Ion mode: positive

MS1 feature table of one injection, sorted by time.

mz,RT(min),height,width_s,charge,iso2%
117.935,0.37,3.4e1,8,-,-
135.948,0.37,1.8e1,13,-,-
156.964,0.37,1.4e1,5,-,-
163.937,0.38,6.1e0,4,-,-
118.945,0.39,1.8e1,7,-,-
111.025,0.39,1.2e1,9,-,-
102.012,0.39,1.0e1,5,-,-
128.950,0.40,4.8e1,5,-,-
236.947,0.40,6.1e0,5,-,-
140.960,0.41,1.0e1,4,-,-
154.966,0.41,6.3e0,5,-,-
182.967,0.41,1.9e1,3,-,-
186.957,0.42,3.5e1,13,-,-
111.022,0.43,1.0e1,3,-,-
106.989,0.43,7.1e0,6,-,-
126.962,0.43,5.4e0,4,-,-
111.980,0.44,6.7e0,3,-,-
130.011,0.44,6.1e0,7,-,-
114.969,0.45,1.5e1,5,-,-
140.965,0.46,1.3e1,3,-,-
155.000,0.46,6.9e0,4,-,-
142.964,0.47,1.5e1,6,-,-
139.963,0.48,1.6e1,3,-,-
115.963,0.50,1.1e1,8,-,-
195.915,0.52,1.2e1,2,-,-
262.863,0.54,1.2e1,5,-,-
111.970,0.54,6.1e0,4,-,-
130.013,0.55,1.0e1,5,-,-
111.027,0.55,9.1e0,6,-,-
149.955,0.56,1.1e1,3,-,-
102.094,0.58,7.9e0,3,-,-
143.961,0.58,3.3e1,18,-,-
130.967,0.59,4.7e1,8,-,-
135.946,0.59,1.5e1,2,-,-
163.935,0.59,7.1e0,3,-,-
186.957,0.60,3.3e1,4,-,-
115.966,0.60,1.1e1,4,-,-
281.052,0.61,7.1e0,5,-,-
114.967,0.63,1.5e1,9,-,-
100.937,0.64,7.1e0,5,-,-
117.935,0.65,3.0e1,8,-,-
143.962,0.65,2.5e1,3,-,-
128.951,0.66,4.3e1,4,-,-
129.139,0.67,7.1e0,3,-,-
146.167,0.69,3.8e1,3,-,-
105.004,0.70,3.4e1,4,-,-
584.888,0.70,3.3e1,3,-,-
899.787,0.70,2.0e1,3,-,-
256.942,0.71,4.6e1,3,-,-
123.042,0.71,4.5e1,4,-,-
481.857,0.71,3.6e1,3,-,-
132.996,0.71,3.5e1,4,-,-
498.915,0.71,3.4e1,4,-,-
130.017,0.71,3.4e1,4,-,-
110.266,0.71,3.1e1,3,-,-
484.861,0.71,2.5e1,3,-,-
898.787,0.71,1.3e1,3,-,-
101.030,0.71,9.7e0,3,-,-
133.002,0.72,3.2e1,5,-,-
242.005,0.72,3.0e1,4,-,-
265.933,0.72,3.0e1,3,-,-
482.854,0.72,2.7e1,4,-,-
233.928,0.72,2.2e1,3,-,-
110.311,0.72,9.1e0,3,-,-
443.876,0.73,4.5e1,4,-,-
153.034,0.73,2.9e1,4,-,-
117.947,0.73,2.8e1,4,-,-
637.818,0.73,9.1e0,4,-,-
232.924,0.74,3.0e1,4,-,-
991.511,0.79,4.4e1,2,-,-
1065.505,0.79,4.1e1,3,-,-
176.892,0.83,3.1e1,3,-,-
298.992,0.84,3.5e1,3,-,-
439.964,0.85,1.1e1,3,-,-
118.085,0.87,4.7e1,3,-,-
203.052,0.89,4.6e1,4,-,-
314.995,0.89,1.0e1,4,-,-
149.064,0.93,1.4e1,4,-,-
1227.361,0.94,4.6e1,3,-,-
432.175,0.94,3.7e1,3,-,-
1049.321,0.94,3.4e1,3,-,-
112.051,0.95,3.6e1,2,-,-
115.038,0.95,3.4e1,5,-,-
189.043,0.95,2.9e1,2,-,-
448.172,0.96,3.4e1,4,-,-
133.061,0.96,2.7e1,6,-,-
1081.265,0.96,2.4e1,4,-,-
146.090,0.96,4.6e1,2,-,-
525.653,0.96,2.5e1,4,-,-
414.044,0.97,4.8e1,5,-,-
367.107,0.97,2.3e1,3,-,-
355.104,0.97,1.2e1,2,-,-
874.083,0.98,2.7e1,5,-,-
175.117,0.98,1.5e1,4,-,-
533.059,0.99,2.8e1,5,-,-
455.014,0.99,2.5e1,3,-,-
368.003,0.99,2.4e1,5,-,-
860.122,0.99,1.8e1,4,-,-
433.016,1.00,1.6e1,4,-,-
230.989,1.00,1.4e1,3,-,-
